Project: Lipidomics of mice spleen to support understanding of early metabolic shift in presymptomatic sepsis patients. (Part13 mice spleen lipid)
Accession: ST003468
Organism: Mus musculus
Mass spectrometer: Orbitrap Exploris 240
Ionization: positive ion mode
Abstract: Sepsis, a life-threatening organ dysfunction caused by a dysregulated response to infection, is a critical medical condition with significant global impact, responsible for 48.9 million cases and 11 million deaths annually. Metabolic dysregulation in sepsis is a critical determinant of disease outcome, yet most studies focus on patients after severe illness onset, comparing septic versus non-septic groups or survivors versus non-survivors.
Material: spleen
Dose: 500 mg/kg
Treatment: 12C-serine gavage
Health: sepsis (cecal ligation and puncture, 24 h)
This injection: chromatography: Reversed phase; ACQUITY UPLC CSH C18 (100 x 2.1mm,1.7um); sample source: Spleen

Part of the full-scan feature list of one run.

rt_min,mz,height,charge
0.55,243.183,3.0e7,2
0.55,485.358,1.9e7,1
0.55,362.759,2.6e6,2
0.55,221.170,2.6e6,-
0.55,521.335,2.4e6,-
0.56,384.772,2.0e7,2
0.56,768.536,2.5e6,1
0.57,202.180,4.3e7,1
0.57,388.254,6.8e6,-
0.57,365.157,4.5e6,-
0.57,302.196,4.1e6,1
0.57,432.280,3.4e6,1
0.57,346.222,2.4e6,-
0.58,316.212,8.7e7,1
0.58,283.175,2.6e7,1
0.58,300.217,1.4e7,1
0.58,344.228,1.3e7,-
0.58,327.201,9.5e6,1
0.58,321.131,8.3e6,1
0.58,230.175,7.0e6,1
0.58,239.149,6.6e6,-
0.58,272.186,5.3e6,1
0.58,305.157,4.9e6,-
0.58,277.105,3.5e6,-
0.59,599.390,2.7e7,1
0.59,300.200,1.5e7,2
0.59,526.361,4.7e6,2
0.59,244.227,2.4e6,1
0.61,221.111,1.1e7,1
0.61,348.210,1.1e7,1
0.61,513.353,4.8e6,1
0.61,460.254,4.1e6,1
0.61,416.228,2.9e6,-
0.62,238.099,1.7e8,1
0.62,441.788,1.4e7,2
0.62,207.058,8.7e6,1
0.62,882.568,5.1e6,1
0.62,220.089,4.6e6,1
0.62,574.285,3.4e6,1
0.63,358.259,3.1e6,1
0.64,430.243,3.8e7,1
0.64,583.377,7.4e6,2
0.66,221.074,8.9e6,1
0.66,219.174,3.3e6,1
0.66,292.263,2.6e6,1
0.67,713.422,1.0e7,1
0.68,344.207,4.3e6,1
0.68,357.215,2.5e6,1
0.70,439.101,2.3e6,1
0.71,205.079,2.3e8,1
0.71,471.073,2.0e7,1
0.71,279.093,7.1e6,-
0.71,267.001,6.3e6,-
0.71,268.999,2.9e6,-
0.71,498.804,2.6e6,2
0.72,449.348,4.3e7,1
0.72,393.286,1.8e7,1
0.72,376.259,1.4e7,1
0.72,477.380,2.8e6,-
0.74,619.283,9.7e6,1
0.74,297.106,4.0e6,-
0.74,587.311,3.8e6,-
0.74,547.280,2.7e6,-
0.75,415.211,1.1e9,1
0.75,488.301,4.9e8,1
0.75,432.238,3.4e8,1
0.75,846.442,7.4e7,1
0.75,474.285,6.8e7,1
0.75,461.273,6.6e7,-
0.75,202.078,3.4e7,1
0.75,281.138,3.3e7,1
0.75,453.167,3.0e7,1
0.75,295.118,1.8e7,1
0.75,397.201,1.7e7,1
0.75,437.193,1.6e7,1
0.75,867.371,1.5e7,1
0.75,299.121,1.5e7,1
0.75,203.086,7.6e6,-
0.75,502.316,7.5e6,1
0.75,446.253,7.3e6,-
0.75,219.095,5.8e6,-
0.75,851.397,5.7e6,-
0.76,458.254,2.3e7,1
0.76,516.332,6.2e6,1
0.76,703.395,3.8e6,1
0.76,736.354,3.7e6,1
0.76,473.264,3.3e6,-
0.76,277.107,2.9e6,-
0.76,585.338,2.4e6,-
0.77,289.191,2.9e6,-
0.77,223.064,2.4e6,-
0.78,460.269,2.4e8,-
0.78,250.119,2.7e7,1
0.78,462.275,1.3e7,1
0.87,245.111,1.5e7,1
0.88,470.290,5.7e6,1
0.89,223.064,3.0e6,-
0.89,704.515,2.3e6,1
0.90,266.150,6.3e6,1
0.90,210.087,5.1e6,1
